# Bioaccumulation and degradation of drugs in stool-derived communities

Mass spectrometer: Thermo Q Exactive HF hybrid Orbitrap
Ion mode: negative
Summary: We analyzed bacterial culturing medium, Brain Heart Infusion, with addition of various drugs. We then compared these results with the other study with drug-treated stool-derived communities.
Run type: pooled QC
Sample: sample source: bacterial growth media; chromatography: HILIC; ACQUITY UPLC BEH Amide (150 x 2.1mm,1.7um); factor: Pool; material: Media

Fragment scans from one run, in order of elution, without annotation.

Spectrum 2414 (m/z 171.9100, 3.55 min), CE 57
Mass  rel. int.
51.934  4
55.965  4
77.907  4
99.925  100
115.920  15
171.910  31

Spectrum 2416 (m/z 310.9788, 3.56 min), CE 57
Mass  rel. int.
474.607  80
726.225  79
1054.432  79
1148.709  80
1770.774  84
1789.200  83
2293.001  89
2300.947  79
2538.697  90
2898.900  79
2997.297  77
3342.073  81
3357.136  80
3398.377  94
3450.750  82
3656.076  83
3701.709  100
4353.119  82
4919.065  81
4952.616  95
5846.223  91
5919.812  80

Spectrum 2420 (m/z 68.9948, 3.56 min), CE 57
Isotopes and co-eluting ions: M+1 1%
Mass  rel. int.
63.548  4
68.995  100

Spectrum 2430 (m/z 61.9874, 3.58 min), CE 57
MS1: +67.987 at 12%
Mass  rel. int.
57.329  2
58.377  2
59.312  2
61.987  100

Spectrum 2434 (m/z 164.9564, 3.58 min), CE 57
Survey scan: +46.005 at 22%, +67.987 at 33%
Mass  rel. int.
52.370  8
62.629  8
69.785  8
78.958  90
93.637  11
96.969  100

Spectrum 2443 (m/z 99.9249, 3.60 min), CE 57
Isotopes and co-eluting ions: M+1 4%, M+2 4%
Mass  rel. int.
50.627  6
74.246  7
79.271  8
83.475  8
99.925  100

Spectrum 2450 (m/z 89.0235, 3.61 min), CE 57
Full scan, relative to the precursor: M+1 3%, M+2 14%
Mass  rel. int.
60.516  41
63.919  38
74.187  38
76.460  41
89.023  100

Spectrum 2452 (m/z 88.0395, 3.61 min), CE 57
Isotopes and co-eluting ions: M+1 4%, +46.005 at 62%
Mass  rel. int.
63.370  33
88.039  100

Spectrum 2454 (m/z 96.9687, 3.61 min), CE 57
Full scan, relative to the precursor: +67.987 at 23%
Mass  rel. int.
78.958  100
87.093  2
96.969  12

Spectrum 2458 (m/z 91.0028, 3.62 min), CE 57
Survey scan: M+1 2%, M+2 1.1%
Mass  rel. int.
52.049  100
64.473  91
88.187  99

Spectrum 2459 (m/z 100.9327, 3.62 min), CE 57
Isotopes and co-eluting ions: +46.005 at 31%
Mass  rel. int.
60.537  29
95.692  31
100.933  100

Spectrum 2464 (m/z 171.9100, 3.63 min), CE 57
Mass  rel. int.
99.925  100
115.919  6
145.908  5
171.910  25

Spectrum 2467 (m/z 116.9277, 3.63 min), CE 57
Mass  rel. int.
73.028  2
82.000  1
99.925  72
99.946  2
100.925  2
116.928  100

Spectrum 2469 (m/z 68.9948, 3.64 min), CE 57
Mass  rel. int.
57.858  5
59.177  6
68.995  100

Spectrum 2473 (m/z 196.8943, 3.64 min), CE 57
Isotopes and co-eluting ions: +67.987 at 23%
Mass  rel. int.
78.958  100
116.928  18
130.862  8
152.904  36
196.894  89

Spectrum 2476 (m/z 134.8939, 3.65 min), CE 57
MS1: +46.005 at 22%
Mass  rel. int.
57.427  5
99.925  24
134.894  100

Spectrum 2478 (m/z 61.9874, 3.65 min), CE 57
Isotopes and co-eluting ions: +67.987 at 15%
Mass  rel. int.
54.333  2
55.284  1
57.004  2
61.987  100

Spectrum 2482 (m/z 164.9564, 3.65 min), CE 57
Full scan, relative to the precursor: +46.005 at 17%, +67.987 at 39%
Mass  rel. int.
78.958  100
94.064  9
96.969  93
148.049  13

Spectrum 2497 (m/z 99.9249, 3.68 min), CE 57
Mass  rel. int.
53.055  10
61.653  10
74.214  11
76.099  11
88.288  10
99.925  100

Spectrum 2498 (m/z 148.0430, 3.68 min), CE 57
Mass  rel. int.
79.006  100
85.795  86

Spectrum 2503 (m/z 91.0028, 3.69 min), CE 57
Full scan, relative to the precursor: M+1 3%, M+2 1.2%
Mass  rel. int.
52.383  100
57.459  96
58.592  96

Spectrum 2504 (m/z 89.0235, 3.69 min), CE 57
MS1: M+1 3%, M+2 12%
Mass  rel. int.
54.072  29
56.901  30
59.980  34
66.912  27
68.960  29
79.097  27
79.944  27
84.958  34
89.023  100

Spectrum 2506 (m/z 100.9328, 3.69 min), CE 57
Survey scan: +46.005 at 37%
Mass  rel. int.
82.991  22
84.109  22
100.933  100

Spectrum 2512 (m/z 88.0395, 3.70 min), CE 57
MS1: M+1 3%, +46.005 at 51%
Mass  rel. int.
50.413  33
51.686  31
53.375  30
78.322  33
88.039  100

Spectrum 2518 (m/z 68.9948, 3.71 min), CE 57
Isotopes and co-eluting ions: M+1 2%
Mass  rel. int.
57.868  6
68.995  100

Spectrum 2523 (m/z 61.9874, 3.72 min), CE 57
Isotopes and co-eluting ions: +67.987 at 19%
Mass  rel. int.
61.987  100

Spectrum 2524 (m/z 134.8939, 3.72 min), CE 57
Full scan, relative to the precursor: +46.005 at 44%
Mass  rel. int.
52.393  10
68.820  9
70.125  9
99.925  17
134.894  100

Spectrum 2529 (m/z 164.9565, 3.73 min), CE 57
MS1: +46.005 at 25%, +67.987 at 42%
Mass  rel. int.
78.958  98
96.969  100
141.154  9

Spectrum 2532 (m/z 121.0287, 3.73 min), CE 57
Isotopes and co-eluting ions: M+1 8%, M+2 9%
Mass  rel. int.
73.844  15
121.028  100

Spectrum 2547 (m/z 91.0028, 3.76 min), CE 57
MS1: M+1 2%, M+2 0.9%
Mass  rel. int.
51.304  94
77.118  100
